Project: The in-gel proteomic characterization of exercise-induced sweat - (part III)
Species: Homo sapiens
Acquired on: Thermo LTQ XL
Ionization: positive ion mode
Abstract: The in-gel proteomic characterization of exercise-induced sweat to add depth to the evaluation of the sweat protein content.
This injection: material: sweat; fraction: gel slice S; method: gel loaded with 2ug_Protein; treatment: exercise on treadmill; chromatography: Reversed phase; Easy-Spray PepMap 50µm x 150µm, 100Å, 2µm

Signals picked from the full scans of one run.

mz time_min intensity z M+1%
955.824 12.66 4.2e3 - -
942.778 12.66 4.0e3 - -
653.923 12.66 3.9e3 - -
1080.746 12.78 1.2e4 - -
678.839 12.78 1.1e4 - -
850.829 12.78 1.0e4 - -
723.822 12.78 1.0e4 - -
794.814 12.78 9.8e3 - -
731.854 12.78 9.0e3 - -
1068.797 12.78 8.3e3 - -
964.900 12.78 8.2e3 - -
927.868 12.78 8.1e3 - -
548.882 12.78 8.1e3 - -
1250.699 12.78 7.9e3 - -
567.890 12.78 7.5e3 - -
825.828 12.78 6.9e3 - -
703.863 12.78 6.8e3 - -
926.767 12.78 6.1e3 - -
1006.790 12.78 5.5e3 - -
854.763 12.78 5.3e3 - -
849.847 12.78 4.6e3 - -
442.925 12.78 4.4e3 - -
683.813 12.78 4.3e3 - -
867.850 12.78 4.3e3 - -
1364.682 12.91 1.0e4 - -
701.884 12.91 9.7e3 - -
1014.720 12.91 9.4e3 - -
1156.710 12.91 9.2e3 - -
966.796 12.91 8.4e3 - -
1002.769 12.91 8.2e3 - -
944.773 12.91 8.0e3 - -
486.875 12.91 8.0e3 - -
590.849 12.91 8.0e3 - -
764.758 12.91 7.7e3 - -
1125.731 12.91 7.4e3 - -
1088.786 12.91 7.0e3 - -
1376.719 12.91 7.0e3 - -
1110.791 12.91 6.7e3 - -
1036.713 12.91 6.7e3 - -
546.887 12.91 6.2e3 - -
